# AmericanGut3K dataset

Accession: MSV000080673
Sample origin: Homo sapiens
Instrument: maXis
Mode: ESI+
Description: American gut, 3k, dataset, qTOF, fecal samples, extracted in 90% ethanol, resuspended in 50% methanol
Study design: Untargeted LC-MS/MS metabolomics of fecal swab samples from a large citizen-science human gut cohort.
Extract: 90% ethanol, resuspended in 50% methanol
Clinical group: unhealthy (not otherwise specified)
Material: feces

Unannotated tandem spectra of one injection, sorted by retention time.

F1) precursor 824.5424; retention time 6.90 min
mz: 824.5432,821.5908,820.5894,595.3309,256.2361,255.2313
relative abundance: 999,16,21,26,26,31

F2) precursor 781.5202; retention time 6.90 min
mz: 781.5201,779.5132
relative abundance: 102,999

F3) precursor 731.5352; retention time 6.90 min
mz: 731.5349,714.5052,713.5031,507.2783,257.2389,256.2358,255.2320,177.1126,133.0863,89.0605
relative abundance: 179,24,63,22,22,176,999,23,55,58

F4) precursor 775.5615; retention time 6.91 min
mz: 775.5604,758.5397,757.5292,551.3004,299.2589,257.2386,256.2357,255.2326,177.1129,133.0860,89.0603
relative abundance: 233,27,63,20,12,16,164,999,25,80,49

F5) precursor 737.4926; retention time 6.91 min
mz: 737.4930,735.4876,507.2791
relative abundance: 102,999,12

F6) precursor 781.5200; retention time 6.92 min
mz: 781.5213,779.5137
relative abundance: 111,999

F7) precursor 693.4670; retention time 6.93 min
mz: 693.4672,691.4612,463.2518
relative abundance: 103,999,13

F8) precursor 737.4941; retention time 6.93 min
mz: 737.4933,735.4874
relative abundance: 105,999

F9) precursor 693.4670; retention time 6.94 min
mz: 693.4670,691.4613,463.2524
relative abundance: 100,999,12

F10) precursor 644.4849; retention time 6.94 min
mz: 644.4863,642.4801,626.4547,625.4525,419.2266,257.2387,256.2360,255.2323,177.1121,133.0862,89.0605
relative abundance: 39,445,39,128,31,22,186,999,22,50,41

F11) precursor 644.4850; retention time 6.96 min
mz: 644.4850,642.4793,627.4577,626.4573,625.4541,419.2258,257.2388,256.2360,255.2324,177.1110,133.0865,89.0605
relative abundance: 36,456,11,48,138,26,17,190,999,17,54,47

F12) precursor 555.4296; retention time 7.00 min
mz: 555.4299,539.4050,538.4030,537.4007,257.2386,256.2360,255.2324,177.1120,133.0862,89.0607
relative abundance: 73,10,47,174,17,177,999,12,29,29

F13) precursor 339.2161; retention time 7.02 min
mz: 339.2129,337.3253,337.2567,324.1933,323.2396,269.3002,268.2993,255.2359,247.2421,220.2153,175.0975,164.0804,135.1147,125.0849,118.0887,111.0805,95.0902,85.1007
relative abundance: 999,25,63,25,25,79,56,30,25,35,34,24,30,34,41,29,41,41

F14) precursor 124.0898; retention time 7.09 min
mz: 124.0871,123.0900
relative abundance: 999,199

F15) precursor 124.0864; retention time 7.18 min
mz: 124.0872,95.0621
relative abundance: 999,30

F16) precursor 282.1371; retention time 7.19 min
mz: 282.1359,264.1246,252.1267,250.1218,242.1343,241.1325,231.1242,222.1177,215.1078,214.0984,207.0941,203.1025,201.0910,181.1579,169.0694,167.0736,123.0861,113.8490
relative abundance: 431,753,999,131,185,386,112,246,176,158,240,103,106,100,179,112,125,121

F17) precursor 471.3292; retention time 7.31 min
mz: 471.3330,469.3165,468.2936,454.3152,435.2859,419.2322,406.3195,357.2585,354.3215,353.3024,325.2338,283.2569,247.0224,228.2021,219.1290,175.1307,141.0562,137.1312
relative abundance: 999,230,70,86,64,75,67,62,64,78,83,75,62,80,59,67,72,88

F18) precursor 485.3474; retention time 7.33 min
mz: 485.3448,483.3549,481.2615,418.1419,365.2695,314.1766,247.2304,244.0358,238.2849,238.1722,226.0864,181.1183,149.1243,133.0842,109.1039,98.1074,81.0676,77.9996
relative abundance: 999,40,25,28,25,26,33,26,27,34,28,24,35,38,40,33,46,44

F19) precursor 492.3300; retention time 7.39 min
mz: 490.3867,377.2131,373.2117,284.2668,283.2637,281.2537,239.2372,221.1380,199.1691,188.1041,177.1132,166.0893,144.0774,133.0853,89.0597,85.1016,83.0850,81.0699
relative abundance: 66,25,18,212,999,22,86,26,28,29,19,44,34,90,132,24,22,17

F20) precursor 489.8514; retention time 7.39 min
mz: 488.2971,488.2629,421.2354,377.2090,373.2208,284.2656,283.2627,281.2461,239.2386,232.1320,210.1138,177.1125,155.1068,133.0850,124.0829,123.1139,89.0606,81.0714
relative abundance: 59,25,25,29,21,190,999,30,26,21,47,31,27,28,20,21,56,23

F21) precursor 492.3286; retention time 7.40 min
mz: 490.3912,489.2892,285.2753,284.2634,283.2632,283.1841,256.2315,239.2396,188.1062,177.1125,171.1403,166.0907,144.0759,133.0872,95.0852,90.0651,89.0599,87.0451
relative abundance: 71,22,48,180,999,26,22,65,27,48,26,55,25,90,23,23,63,24

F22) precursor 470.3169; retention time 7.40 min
mz: 470.3189,468.5092,285.2661,284.2662,283.2620,283.2271,240.2508,239.2372,232.1278,207.1256,188.1102,177.1215,166.0914,144.0801,133.0854,109.1014,89.0573,83.0869
relative abundance: 128,25,19,187,999,35,32,86,28,19,25,20,42,22,31,41,43,36

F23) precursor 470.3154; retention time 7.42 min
mz: 470.3141,468.5351,467.2989,421.2485,377.1940,285.2699,284.2671,283.2635,265.1723,239.2346,237.2219,210.1130,188.1011,171.1384,144.0809,139.1461,133.0842,89.0618
relative abundance: 260,28,47,31,29,52,200,999,35,88,55,34,51,30,54,29,62,196

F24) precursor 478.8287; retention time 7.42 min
mz: 470.8138,470.7819,468.0180,351.2076,285.2691,284.2696,283.2640,282.8179,257.9977,221.0157,188.1008,177.1158,146.0923,133.0870,102.0725,95.0858,95.0730,89.0590
relative abundance: 42,24,25,83,36,122,999,26,28,24,34,82,26,193,28,49,30,51

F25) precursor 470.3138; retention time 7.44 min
mz: 467.5341,467.3314,443.2474,378.2433,323.3123,308.2308,284.2662,283.2636,283.2177,273.2199,239.2345,210.1155,201.1647,155.1409,128.0666,125.1335,121.1065,109.1017
relative abundance: 59,57,44,92,49,46,125,999,50,47,162,76,76,43,50,49,43,59

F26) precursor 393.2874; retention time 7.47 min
mz: 391.3174,391.2430,377.3268,284.2885,284.2610,283.2637,221.2294,219.1250,177.1142,133.0857,131.0695,109.1069,101.0725,99.0775,95.0835,89.0606,87.0465,83.0873
relative abundance: 96,197,96,129,149,999,101,87,312,175,135,93,101,115,138,335,87,214

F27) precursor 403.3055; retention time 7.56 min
mz: 401.3069,384.2408,315.1920,284.2659,283.2644,283.1939,255.2358,253.2106,200.1178,175.1249,166.0857,149.0545,131.0480,123.0284,120.0801,119.0728,91.0755,85.1024
relative abundance: 23,22,17,207,999,18,54,19,15,14,58,15,14,16,125,19,20,52

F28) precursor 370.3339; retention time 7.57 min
mz: 354.3359,352.3254,343.0786,330.3136,327.1954,324.3271,250.2636,239.2390,145.0313,144.9590,133.1036,132.1013,109.1030,86.1002,84.0838
relative abundance: 43,51,91,51,64,96,78,104,75,94,54,999,153,147,64

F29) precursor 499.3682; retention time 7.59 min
mz: 499.3610,497.3497,357.1459,321.2666,319.2319,298.2537,287.1992,283.2614,261.2643,261.2122,227.1919,199.1177,135.1134,133.0876,125.1346,102.0705,97.0998,89.0585
relative abundance: 999,158,28,27,26,23,32,47,22,30,26,24,26,26,35,27,24,25

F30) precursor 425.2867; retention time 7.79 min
mz: 425.2898,423.3252,315.2504,308.1903,281.2330,229.0986,175.1488,173.0994,171.1414,165.0961,163.1518,159.1241,151.1166,149.1307,124.0446,117.0904,97.0995,95.0841
relative abundance: 999,75,29,34,38,28,30,30,32,31,36,26,40,27,31,26,31,56

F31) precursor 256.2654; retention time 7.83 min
mz: 256.2642,89.0577
relative abundance: 999,64

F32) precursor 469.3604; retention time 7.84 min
mz: 469.3540,467.5538,467.3745,467.3322,467.2547,466.5362,466.3210,289.2898,255.1610,193.1934,188.0708,159.0927,149.1340,146.0612,144.0825,123.1195,121.0965,109.1065
relative abundance: 999,194,101,219,96,440,345,91,91,98,206,96,166,113,91,131,171,209

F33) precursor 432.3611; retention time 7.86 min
mz: 432.3607,416.3569,415.3545,415.3120,414.3504,413.3489,283.2687,197.0153,191.1041,174.1090,163.0786,152.0801,151.0744,150.0688,149.0933,135.0820,121.0514,98.9877
relative abundance: 105,56,296,32,999,73,38,27,84,30,27,135,536,91,27,47,31,70

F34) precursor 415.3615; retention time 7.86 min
mz: 413.3351,413.2001,309.2781,273.2208,240.2296,219.1434,205.1215,191.1066,177.0911,172.0888,165.1624,152.0796,151.0752,147.1115,123.0797,119.0843,99.1127,85.1011
relative abundance: 55,21,62,26,20,19,56,166,40,21,19,81,999,28,26,46,38,38

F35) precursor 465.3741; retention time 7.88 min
mz: 463.3294,463.3003,413.2555,364.2186,329.3086,297.2756,269.2153,265.1379,264.3168,205.1985,177.1111,165.0512,163.0415,149.1392,139.0810,133.1011,111.0714,81.0723
relative abundance: 952,859,743,790,952,952,766,720,790,674,743,650,650,674,882,999,813,813

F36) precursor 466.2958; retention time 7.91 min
mz: 464.3801,438.2823,406.2914,405.2990,404.9064,365.2569,341.2810,297.2795,291.2735,213.1634,208.0631,155.0099,148.1173,121.0997,107.0888,97.1012,95.0862,89.0620
relative abundance: 483,417,450,823,373,439,461,637,373,417,834,593,373,406,329,395,999,428

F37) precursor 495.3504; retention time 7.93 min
mz: 397.2419,313.3025,312.2986,311.2950,309.1917,283.2666,267.2646,265.1640,221.1415,199.1271,177.1127,155.1012,133.0869,111.1150,102.0678,95.0862,89.0600,87.0435
relative abundance: 13,24,213,999,12,12,26,21,35,16,150,28,265,14,23,26,237,34

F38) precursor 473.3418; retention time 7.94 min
mz: 471.3336,470.3566,313.3052,312.2986,311.2948,311.2570,309.1845,267.2688,227.2018,221.1384,177.1137,155.1015,133.0867,117.0923,102.0711,96.9210,89.0600,87.0450
relative abundance: 44,27,40,172,999,32,23,45,54,24,180,40,307,33,31,45,238,24

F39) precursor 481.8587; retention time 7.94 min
mz: 479.3514,316.1378,313.3005,312.2962,311.2951,268.2725,267.2694,175.1412,144.0731,133.0867,126.0206,123.1194,109.1004,97.0976,95.0858,89.0589,85.1018,81.0704
relative abundance: 33,27,29,208,999,40,64,34,29,77,30,43,35,26,74,73,43,39

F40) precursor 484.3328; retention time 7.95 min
mz: 481.3481,313.3020,312.2995,311.2953,267.2674,265.1602,210.1172,188.1084,166.0912,144.0742,137.1318,133.0837,123.1124,109.1034,95.0888,89.0594,85.1003,81.0324
relative abundance: 39,24,248,999,51,25,26,28,35,29,30,52,21,38,43,89,26,36

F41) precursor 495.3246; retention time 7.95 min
mz: 495.3243,449.9224,313.3018,312.2981,311.2947,268.2692,267.2665,220.1239,219.0500,177.1140,155.0999,143.1145,133.0852,124.0826,109.1014,89.0602,87.0466,85.1017
relative abundance: 999,17,28,220,734,22,55,18,20,129,26,19,151,26,22,172,28,23

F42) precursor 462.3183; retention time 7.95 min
mz: 413.3465,354.1930,313.3065,312.2958,311.2930,297.2857,267.2667,257.8586,248.0942,239.1485,163.1452,133.0870,126.0222,123.1206,111.1259,89.0617,87.0434,81.0729
relative abundance: 84,67,201,439,999,63,217,73,69,102,63,345,77,65,73,334,71,73

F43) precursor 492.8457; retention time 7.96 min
mz: 313.2985,312.2975,311.2954,297.2852,279.2333,265.1644,243.1539,199.1503,188.0553,179.1805,177.1151,168.1127,155.0983,133.0870,131.0675,123.1162,109.1019,89.0595
relative abundance: 39,120,999,49,36,33,46,35,33,39,92,34,58,283,39,46,41,186

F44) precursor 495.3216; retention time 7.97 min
mz: 495.3258,493.6674,471.3023,381.7204,312.2970,311.2954,283.2617,267.2661,177.1131,175.1042,133.0884,132.0138,121.0965,111.1196,109.1068,107.0707,91.0683,89.0601
relative abundance: 999,40,35,36,62,842,54,92,66,30,127,44,29,35,28,28,40,143

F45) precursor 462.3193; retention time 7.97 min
mz: 445.3605,421.2400,323.2687,313.3079,312.3009,312.2736,311.2939,267.2755,262.1055,253.7849,240.1531,239.1488,149.0956,133.0876,123.1200,95.0847,90.0650,89.0603
relative abundance: 66,53,55,172,105,63,999,131,63,62,65,168,83,302,75,53,69,168

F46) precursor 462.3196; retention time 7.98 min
mz: 357.3487,312.2963,311.2940,239.1513,217.1067,201.1644,193.0712,179.1762,177.1143,177.0917,165.0875,155.1839,149.1294,133.0864,111.1142,99.1178,95.0845,89.0610
relative abundance: 119,422,999,366,142,148,109,155,142,112,112,129,165,333,115,109,260,735

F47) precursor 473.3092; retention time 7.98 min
mz: 473.3063,471.3569,400.3451,324.3296,312.2985,311.2968,245.2047,241.1461,221.1389,192.0444,177.1123,175.1460,173.1524,133.0872,127.1480,117.0925,89.0582,87.0468
relative abundance: 999,71,65,69,199,854,63,65,145,65,136,69,76,236,56,212,119,121

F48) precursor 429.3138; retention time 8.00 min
mz: 427.3670,371.2264,312.2974,311.2946,267.2682,205.2020,177.1175,149.0252,135.0867,134.0901,133.0855,131.0696,125.1285,124.0799,109.1010,102.0678,89.0606,87.0473
relative abundance: 87,45,162,999,79,44,76,48,44,106,244,78,61,64,91,49,359,83

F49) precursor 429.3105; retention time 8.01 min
mz: 426.3857,327.1953,312.2943,311.2932,309.3271,309.1895,249.2588,215.1264,188.1487,177.1190,151.0736,149.1322,133.0852,127.1133,125.1355,97.1026,89.0615,81.0712
relative abundance: 79,140,146,999,103,82,79,140,82,88,82,100,358,91,134,85,203,182

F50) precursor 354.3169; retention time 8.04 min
mz: 354.3178,332.3059,331.3026,313.2892,313.2541,283.2422,179.1992,177.1625,149.0939,145.1026,127.0921,108.0492,101.0423,99.0590,97.0495,91.0532,79.0239,77.0057
relative abundance: 218,331,999,83,57,59,63,55,57,57,68,57,89,61,76,55,87,214

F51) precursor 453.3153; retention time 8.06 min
mz: 453.3178,451.3272,437.3234,311.2899,244.0418,218.9652,212.1745,201.9356,171.1329,146.0942,119.0873,81.0683
relative abundance: 999,24,24,24,21,26,37,25,25,43,25,17

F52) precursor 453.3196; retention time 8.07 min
mz: 453.3156,434.3886,413.3791,373.2595,365.2413,313.2966,306.2777,263.1960,184.1681,183.1109,181.0880,173.1316,148.1253,144.0063
relative abundance: 999,47,39,63,32,39,32,50,43,43,65,39,48,58

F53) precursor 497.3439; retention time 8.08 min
mz: 497.3430,495.5616,494.5655,438.7052,329.2453,327.2879,311.2776,283.1669,248.2468,221.1460,175.1513,133.0870,123.1152,109.0994,102.0631,95.0862,84.0937,81.0718
relative abundance: 999,107,146,25,26,37,51,25,28,35,25,28,47,28,34,31,29,27

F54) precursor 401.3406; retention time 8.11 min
mz: 401.3386,399.2731,384.3355,383.3349,288.0620,283.2575,261.2544,254.2118,243.1782,229.1578,201.1552,199.1458,161.0908,151.0946,149.0978,137.1449,111.1122,109.0985
relative abundance: 999,115,58,199,55,97,55,80,60,188,55,57,88,95,152,53,60,58

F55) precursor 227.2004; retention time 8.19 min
mz: 227.2029,211.1254,209.1912,109.0877,99.1158,90.9789
relative abundance: 999,116,86,81,89,94

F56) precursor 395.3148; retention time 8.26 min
mz: 395.3128,393.3135,393.2207,377.3248,358.3207,343.3372,269.1985,257.1568,239.1435,206.1003,191.1801,177.1640,161.0573,149.1384,137.0690,123.1186,109.1027,95.0870
relative abundance: 999,126,51,38,41,47,36,48,38,42,42,39,35,36,60,60,74,41

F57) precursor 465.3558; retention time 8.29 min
mz: 463.3305,349.3449,342.2756,299.0583,263.2720,227.1970,225.0378,219.1218,215.1708,177.1225,177.0716,155.0999,133.0874,131.0679,126.0203,111.0738,102.0713,89.0581
relative abundance: 467,389,584,376,363,662,480,389,441,999,363,363,714,363,428,532,402,415

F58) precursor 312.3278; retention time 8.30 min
mz: 312.3268,310.3107,294.2920,275.2753,272.2924,265.2180,240.2266,184.1679,183.1375,159.1197,157.0661,155.1446,102.0906,85.1024,81.0718
relative abundance: 999,36,18,22,18,14,16,19,14,12,18,16,16,17,12

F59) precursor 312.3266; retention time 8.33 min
mz: 312.3237,309.3313,297.2413,269.1771,268.1014,255.1251,172.8159,172.1942,145.0973,141.0947,131.0864,107.0514,97.0975,85.0995,84.0881
relative abundance: 999,25,17,19,21,28,34,21,22,17,25,48,29,23,31

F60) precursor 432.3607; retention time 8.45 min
mz: 432.3631,415.3455,414.3481,267.1772,203.1040,192.1090,191.1070,189.0972,179.0016,165.0886,164.0824,151.0780,135.0793,123.0814,98.9856,92.0572,89.0605,81.0727
relative abundance: 821,153,98,149,172,102,999,86,98,163,582,304,86,100,599,86,102,112

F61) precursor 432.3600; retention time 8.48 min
mz: 432.3582,430.3461,415.3560,414.3398,325.3068,229.0077,203.1089,197.0149,192.1099,191.1061,189.0918,165.0842,164.0824,161.0611,152.0830,151.0775,135.0841,98.9850
relative abundance: 999,37,90,73,39,38,40,34,38,825,138,110,224,46,112,110,39,232

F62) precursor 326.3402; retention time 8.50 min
mz: 326.3398,324.3246,293.2792,286.3022,286.2609,285.2971,284.2948,282.2386,271.1517,266.2878,258.2389,254.0177,173.1380,155.0834,97.0999,95.0872,89.0603,83.0876
relative abundance: 202,17,13,45,14,144,999,13,19,35,13,22,24,13,16,33,25,37

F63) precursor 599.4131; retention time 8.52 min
mz: 599.4120,597.5218,597.4364,596.5073,580.4741,579.4854,509.3798,419.3147,327.2010,324.2746,322.2696,311.3082,253.2140,228.2007,227.2041,177.1180,130.0908,89.0587
relative abundance: 999,18,63,38,23,24,20,10,18,12,19,12,11,11,19,18,10,12

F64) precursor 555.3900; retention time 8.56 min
mz: 555.3885,553.5001,553.4055,553.3517,552.3619,535.5246,525.3864,465.3641,460.2200,443.3208,299.3039,283.2721,212.1500,209.1606,176.1507,175.1473,117.0800,87.0439
relative abundance: 999,24,101,23,21,19,26,31,22,19,23,19,23,19,20,24,22,18

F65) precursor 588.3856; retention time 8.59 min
mz: 588.3868,586.4092,585.9153,585.4424,555.3882,312.2982,311.2959,233.1771,228.2030,227.2004,199.1722,175.1346,173.1524,131.0698,117.0904,115.1119,101.0966,95.0857
relative abundance: 481,76,59,37,28,89,999,32,29,261,53,82,107,113,120,55,27,40

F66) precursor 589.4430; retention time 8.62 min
mz: 587.4129,586.3710,585.9018,312.2991,311.2950,291.2187,233.1716,231.1959,227.2021,175.1327,174.1453,173.1549,135.1058,117.0917,116.1150,115.1125,101.0949,99.0803
relative abundance: 180,71,87,140,999,48,193,65,194,271,66,265,61,430,94,294,74,64

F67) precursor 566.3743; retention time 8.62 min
mz: 566.3760,564.4477,563.3000,542.3754,541.3739,312.2959,311.2951,310.3122,310.2756,309.2762,285.1289,282.2779,275.1138,228.2033,227.2007,199.1338,131.0713,103.0372
relative abundance: 455,405,35,43,280,220,999,34,29,61,35,47,64,42,212,35,84,31

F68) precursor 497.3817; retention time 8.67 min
mz: 497.3791,495.5740,494.5660,494.3985,482.4477,439.2922,427.3496,423.3835,333.3100,328.3015,219.2097,197.1611,170.1554,149.1391,137.1043,125.1336,113.0966,98.9842
relative abundance: 999,298,788,34,59,36,41,39,34,36,36,34,37,94,33,47,34,50

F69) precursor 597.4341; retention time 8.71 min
mz: 597.4340,311.2943
relative abundance: 999,5

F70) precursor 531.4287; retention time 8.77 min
mz: 511.4904,497.3203,312.3010,311.2919,280.2967,265.2698,255.2322,234.2339,233.1729,229.2068,228.2067,227.2003,200.1885,200.1715,199.1709,196.1003,195.2193,171.1367
relative abundance: 73,62,107,311,50,53,113,50,56,87,150,937,57,73,999,45,56,99

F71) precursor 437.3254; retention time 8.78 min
mz: 437.3259,435.1942,424.3334,365.3610,267.1672,214.9969,205.1218,197.0102,180.9790,169.0325,137.1321,134.9901,125.1382,116.9925,111.1163,98.9848,98.9643,85.1010
relative abundance: 500,22,25,43,70,25,23,22,28,25,21,26,39,107,21,999,29,28

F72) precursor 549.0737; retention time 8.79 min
mz: 417.7069,331.2574,311.2935,233.1731,228.2026,227.2016,204.1568,199.1707,177.1670,176.1305,175.1317,157.1298,146.1130,135.1062,117.0917,115.0767,108.0837,99.0802
relative abundance: 71,65,378,397,106,999,110,963,69,65,384,63,144,127,410,114,63,108

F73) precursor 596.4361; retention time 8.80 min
mz: 596.4306,594.6080,594.4841,593.5967,352.1635,312.3018,311.2986,310.3192,262.2304,241.1027,227.2033,204.1538,175.1352,175.1055,131.0738,117.0939,115.0768,86.0594
relative abundance: 432,526,432,520,250,270,601,500,236,236,540,257,513,304,250,999,297,911

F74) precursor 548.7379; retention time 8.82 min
mz: 531.4300,407.3169,311.2958,262.2591,256.2330,255.2350,234.1822,233.1728,227.1975,210.9942,204.1554,199.1751,175.1327,171.1397,146.1116,117.0903,115.0745,101.0999
relative abundance: 260,183,607,289,139,534,139,702,282,132,161,245,545,370,194,999,256,154
